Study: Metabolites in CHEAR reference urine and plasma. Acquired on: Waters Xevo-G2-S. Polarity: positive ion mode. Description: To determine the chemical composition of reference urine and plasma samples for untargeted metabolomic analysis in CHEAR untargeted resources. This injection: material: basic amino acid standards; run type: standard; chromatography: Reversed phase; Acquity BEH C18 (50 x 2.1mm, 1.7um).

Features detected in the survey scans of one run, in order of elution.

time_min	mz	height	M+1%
4.43	578.287	8.0e2	-
4.43	391.079	6.2e2	-
4.43	171.150	5.9e2	-
4.43	141.966	4.9e2	-
4.43	274.018	4.7e2	-
4.43	257.012	4.0e2	-
4.43	278.892	3.8e2	-
4.43	297.045	3.6e2	-
4.43	386.958	3.4e2	-
4.43	353.987	2.9e2	-
4.43	622.057	2.3e2	-
4.45	271.023	1.1e3	-
4.45	159.969	6.8e2	-
4.45	273.027	6.5e2	-
4.45	413.093	4.9e2	-
4.45	156.086	4.7e2	-
4.45	172.967	4.6e2	-
4.45	138.995	4.2e2	-
4.45	118.072	2.7e2	-
4.45	112.012	2.5e2	-
4.45	391.041	2.0e2	-
4.47	1111.503	1.5e3	-
4.47	372.069	1.4e3	-
4.47	270.000	7.0e2	-
4.47	130.966	5.2e2	-
4.47	279.075	5.0e2	-
4.47	138.988	4.9e2	-
4.47	556.126	4.3e2	-
4.47	239.033	3.7e2	-
4.47	351.979	3.5e2	-
4.47	349.012	2.3e2	-
4.48	139.982	7.3e2	-
4.48	569.076	6.6e2	-
4.48	1113.572	6.0e2	-
4.48	168.076	4.9e2	-
4.48	194.520	4.8e2	-
4.48	332.027	3.4e2	-
4.48	194.103	2.8e2	-
4.48	392.032	2.8e2	-
4.48	168.018	2.7e2	-
4.48	128.063	2.6e2	-
4.50	556.185	1.1e3	-
4.50	255.023	3.8e2	-
4.50	205.969	3.0e2	-
4.52	501.103	1.3e3	-
4.52	236.939	9.7e2	-
4.52	501.137	7.4e2	-
4.52	515.147	6.7e2	-
4.52	351.997	6.3e2	-
4.52	195.523	5.3e2	-
4.52	184.038	4.9e2	-
4.52	404.120	3.3e2	-
4.52	254.979	3.2e2	-
4.52	222.113	3.2e2	-
4.52	172.979	2.9e2	-
4.54	494.169	5.9e2	-
4.54	144.990	4.7e2	-
4.54	276.048	4.4e2	-
4.54	156.078	3.8e2	-
4.54	301.528	2.8e2	-
4.54	188.107	2.8e2	-
4.55	597.069	6.0e2	-
4.55	137.970	5.8e2	-
4.55	143.986	4.5e2	-
4.55	177.969	4.3e2	-
4.55	525.127	3.2e2	-
4.57	139.989	1.7e3	-
4.57	184.986	9.5e2	-
4.57	312.007	9.2e2	-
4.57	376.926	3.6e2	-
4.57	585.032	2.9e2	-
4.59	254.073	1.7e3	-
4.59	251.057	7.0e2	-
4.59	279.070	4.2e2	-
4.59	183.023	4.1e2	-
4.59	254.974	3.6e2	-
4.59	175.038	3.5e2	-
4.59	186.024	2.4e2	-
4.59	269.960	2.2e2	-
4.61	194.122	1.2e3	-
4.61	312.001	8.5e2	-
4.61	110.021	7.9e2	-
4.61	130.969	6.2e2	-
4.61	501.085	5.6e2	-
4.61	156.968	5.2e2	-
4.61	175.028	4.1e2	-
4.61	176.950	3.0e2	-
4.62	139.985	1.5e3	-
4.62	578.223	4.9e2	-
4.62	1113.589	4.7e2	-
4.62	183.995	2.5e2	-
4.64	475.178	1.4e3	-
4.64	558.265	1.2e3	-
4.64	168.086	6.2e2	-
4.64	172.079	3.7e2	-
4.64	337.110	3.2e2	-
4.66	128.064	1.7e3	-
4.66	115.055	1.5e3	-
4.66	236.066	1.3e3	-
4.66	168.080	1.2e3	-
4.66	296.050	9.5e2	-
4.66	171.106	9.4e2	-
4.66	195.527	6.6e2	-
4.66	557.209	5.9e2	-
4.66	503.127	5.8e2	-
4.66	182.974	5.0e2	-
4.66	99.516	3.8e2	-
4.66	1111.422	3.1e2	-
4.68	503.099	1.7e3	-
4.68	556.195	1.3e3	-
4.68	1112.502	9.3e2	-
4.68	280.103	8.7e2	-
4.68	252.020	6.5e2	-
4.68	579.272	6.1e2	-
4.68	1133.539	5.3e2	-
4.68	600.248	3.8e2	-
4.68	126.985	2.4e2	-
4.69	1111.473	1.1e3	-
4.69	174.961	7.9e2	-
4.69	238.049	7.8e2	-
4.71	271.032	1.5e3	-
4.71	558.304	1.4e3	-
4.71	139.993	1.3e3	-
4.71	186.943	7.8e2	-
4.71	144.992	6.6e2	-
4.71	569.086	4.4e2	-
4.71	557.157	2.9e2	-
4.73	331.211	1.0e3	-
4.73	236.934	8.6e2	-
4.73	273.167	6.8e2	-
4.73	286.887	5.7e2	-
4.73	280.093	5.4e2	-
4.73	140.995	4.3e2	-
4.73	229.140	3.9e2	-
4.73	146.061	3.5e2	-
4.73	84.960	3.4e2	-
4.73	182.963	3.3e2	-
4.73	158.092	2.2e2	-
4.75	194.117	1.6e3	-
4.75	172.965	5.0e2	-
4.75	252.010	3.9e2	-
4.75	579.241	3.6e2	-
4.75	1134.522	3.5e2	-
4.75	556.132	2.9e2	-
4.75	331.887	2.2e2	-
4.76	501.135	6.2e2	-
4.76	184.035	5.4e2	-
4.76	266.924	2.5e2	-
4.76	391.093	2.4e2	-
4.78	141.948	4.9e2	-
4.78	205.961	4.2e2	-
4.78	273.026	3.5e2	-
4.78	173.083	2.5e2	-
4.78	158.935	2.3e2	-
4.78	306.904	1.9e2	-
4.80	184.984	1.4e3	-
4.80	236.944	8.9e2	-
4.80	159.971	7.5e2	-
4.80	259.027	6.6e2	-
4.80	178.112	4.8e2	-
4.80	296.858	3.3e2	-
4.80	284.917	2.3e2	-
4.82	252.025	7.6e2	-
4.82	168.080	7.0e2	-
4.82	148.979	5.7e2	-
4.82	278.888	5.6e2	-
4.82	1133.560	4.9e2	-
4.82	269.998	3.9e2	-
4.84	141.985	1.3e3	-
4.84	254.067	1.2e3	-
4.84	184.989	1.2e3	-
4.84	255.012	9.2e2	-
4.84	176.972	7.2e2	-
4.84	195.522	6.5e2	-
4.84	186.981	6.0e2	-
4.84	556.145	5.2e2	-
4.84	264.932	3.9e2	-
4.84	579.292	3.9e2	-
4.84	205.970	3.5e2	-
4.84	168.015	3.0e2	-
4.84	594.213	1.9e2	-
4.85	253.058	1.2e3	-
4.85	290.034	1.0e3	-
4.85	110.021	8.3e2	-
4.85	236.079	5.5e2	-
4.85	140.992	5.4e2	-
4.85	569.068	3.7e2	-
4.85	255.951	3.6e2	-
4.85	251.091	3.3e2	-
4.85	1113.619	2.5e2	-
4.87	236.939	1.7e3	-
4.87	174.954	7.7e2	-
4.87	278.900	4.0e2	-
4.87	114.975	3.8e2	-
4.87	176.977	3.6e2	-
4.87	390.089	2.9e2	-
4.89	1112.593	1.6e3	-
4.89	194.120	1.5e3	-
4.89	578.285	1.2e3	-
4.89	271.029	1.2e3	-
4.89	501.128	9.7e2	-
4.89	271.048	9.3e2	-
4.89	556.167	8.4e2	-
4.89	144.983	5.0e2	-
4.89	173.116	5.0e2	-
4.89	114.968	4.6e2	-
4.89	102.014	4.4e2	-
4.89	331.880	4.3e2	-
4.89	97.991	4.3e2	-
4.89	261.133	4.1e2	-
4.89	258.901	3.1e2	-
4.90	556.195	1.4e3	-
4.90	1111.468	1.0e3	-
4.90	273.036	8.4e2	-
4.90	579.279	8.0e2	-
4.90	502.112	6.7e2	-
4.90	559.276	5.2e2	-
4.90	99.512	5.0e2	-
4.90	135.997	3.9e2	-
4.90	186.933	3.7e2	-
4.92	159.968	1.1e3	-
4.92	138.990	9.1e2	-
4.92	558.246	6.8e2	-
4.92	1113.568	6.8e2	-
4.92	1133.534	6.3e2	-
4.92	186.537	5.7e2	-
4.92	171.102	5.7e2	-
4.92	253.039	3.7e2	-
4.92	308.887	3.4e2	-
4.92	1149.500	3.4e2	-
4.92	171.145	3.0e2	-
4.92	1133.456	2.8e2	-
4.94	144.988	1.1e3	-
4.94	350.996	8.2e2	-
4.94	186.019	7.5e2	-
4.94	288.929	5.9e2	-
4.94	135.992	5.9e2	-
4.94	140.067	4.1e2	-
4.94	303.898	3.4e2	-
4.94	305.155	3.4e2	-
4.94	125.960	3.4e2	-
4.96	122.546	1.4e3	-
4.96	271.035	1.3e3	-
4.96	278.113	8.7e2	-
4.96	585.048	5.0e2	-
4.96	176.953	5.0e2	-
4.96	97.995	4.0e2	-
4.96	172.097	4.0e2	-
4.96	315.878	2.7e2	-
4.98	251.082	1.5e3	-
4.98	288.920	8.5e2	-
4.98	148.977	6.0e2	-
4.98	236.056	5.3e2	-
4.98	278.098	4.7e2	-
4.98	217.105	4.2e2	-
4.98	142.989	3.5e2	-
4.98	284.916	3.3e2	-
4.99	174.957	1.0e3	-
4.99	332.035	5.2e2	-
4.99	125.968	4.6e2	-
4.99	130.068	3.0e2	-
4.99	327.996	2.4e2	-
4.99	187.964	2.3e2	-
5.01	271.043	1.4e3	-
5.01	177.964	6.6e2	-
5.01	251.068	6.4e2	-
5.01	306.899	5.8e2	-
5.01	113.968	3.9e2	-
5.01	372.046	2.7e2	-
5.03	556.158	9.3e2	-
5.03	111.014	9.1e2	-
5.03	303.884	7.6e2	-
5.03	158.940	5.0e2	-
5.03	259.026	4.8e2	-
5.03	578.201	3.6e2	-
5.03	275.889	3.6e2	-
5.04	1113.600	7.6e2	-
5.04	269.996	6.9e2	-
5.04	1133.575	4.8e2	-
5.04	287.885	4.0e2	-
5.06	194.120	1.5e3	-
5.06	272.007	7.6e2	-
5.06	275.053	7.2e2	-
5.06	186.985	6.8e2	-
5.06	176.948	4.8e2	-
5.06	102.535	4.7e2	-
5.06	115.059	2.9e2	-
5.08	157.093	1.0e3	-
5.08	158.093	5.5e2	-
5.08	195.521	5.0e2	-
5.08	148.969	2.4e2	-
5.10	170.097	1.7e3	-
5.10	128.062	1.6e3	-
5.10	155.072	1.1e3	-
5.10	156.083	1.0e3	-
5.10	115.053	8.5e2	-
5.10	176.980	3.7e2	-
5.10	558.320	3.1e2	-
5.10	158.931	3.1e2	-
5.12	135.993	7.8e2	-
5.12	194.126	7.5e2	-
5.12	159.972	7.1e2	-
5.12	1133.504	6.6e2	-
5.12	112.013	5.1e2	-
5.12	293.845	3.9e2	-
5.13	141.980	1.0e3	-
5.13	159.961	7.9e2	-
5.13	144.983	7.6e2	-
5.13	141.949	5.8e2	-
5.13	556.123	4.8e2	-
5.13	139.968	4.6e2	-
5.13	1134.525	4.0e2	-
5.13	173.082	3.8e2	-
5.13	296.854	3.1e2	-
5.15	350.985	1.6e3	-
5.15	178.123	1.6e3	-
5.15	255.009	1.0e3	-
5.15	556.172	7.5e2	-
5.15	255.953	5.7e2	-
5.15	154.991	5.0e2	-
5.15	296.863	4.3e2	-
5.17	1112.522	1.7e3	52
5.17	253.062	1.3e3	-
5.17	558.252	1.2e3	-
5.17	286.882	9.6e2	-
5.17	303.881	7.4e2	-
5.17	290.036	7.2e2	-
5.17	176.953	7.1e2	-
5.17	238.053	6.0e2	-
5.17	284.905	4.8e2	-
5.17	390.024	3.2e2	-
5.18	257.006	5.8e2	-
5.18	279.069	5.8e2	-
5.18	99.513	5.7e2	-
5.18	178.114	5.6e2	-
5.18	125.964	5.1e2	-
5.18	184.034	5.1e2	-
5.18	397.190	2.9e2	-
5.20	144.989	9.4e2	-
5.20	501.120	6.5e2	-
5.20	280.095	6.4e2	-
5.20	156.966	5.1e2	-
5.20	140.963	2.4e2	-
5.22	288.916	8.0e2	-
5.22	131.536	6.7e2	-
5.22	254.077	6.0e2	-
5.22	186.987	4.6e2	-
5.22	306.899	4.6e2	-
5.22	102.015	4.5e2	-
5.22	205.959	4.1e2	-
5.22	184.960	3.9e2	-
5.24	195.526	6.9e2	-
5.24	297.034	4.8e2	-
5.24	372.048	4.0e2	-
5.24	269.983	3.6e2	-
5.24	523.091	2.6e2	-
5.26	251.086	4.6e2	-
5.26	258.893	4.4e2	-
5.26	308.879	2.9e2	-
5.27	171.148	6.6e2	-
5.27	140.990	6.3e2	-
5.27	393.214	3.2e2	-
5.27	243.931	2.4e2	-
5.29	110.016	9.3e2	-
5.29	332.019	8.2e2	-
5.29	350.959	4.3e2	-
5.29	102.018	4.2e2	-
5.31	178.119	1.2e3	-
5.31	176.971	6.9e2	-
5.31	291.026	6.5e2	-
5.31	1113.612	5.8e2	-
5.31	269.990	4.9e2	-
5.31	177.963	4.8e2	-
5.31	168.075	4.0e2	-
5.31	293.865	3.7e2	-
5.31	390.037	3.6e2	-
5.32	184.982	1.6e3	-
5.32	558.262	1.1e3	-
5.32	258.883	7.8e2	-
5.32	173.115	6.5e2	-
5.32	288.902	4.7e2	-
5.32	238.051	4.6e2	-
5.32	273.025	4.4e2	-
5.32	292.100	3.3e2	-
5.32	224.130	3.2e2	-
5.32	222.115	2.7e2	-
5.32	271.991	2.7e2	-
5.34	288.923	7.9e2	-
5.34	251.082	6.7e2	-
5.34	102.532	4.5e2	-
5.34	114.971	4.3e2	-
5.34	390.055	3.9e2	-
5.34	199.181	2.9e2	-
5.34	383.862	2.2e2	-
5.36	288.920	1.1e3	-
5.36	359.091	5.6e2	-
5.36	176.958	4.8e2	-
5.36	156.970	4.5e2	-
5.36	304.889	3.8e2	-
5.36	413.092	3.4e2	-
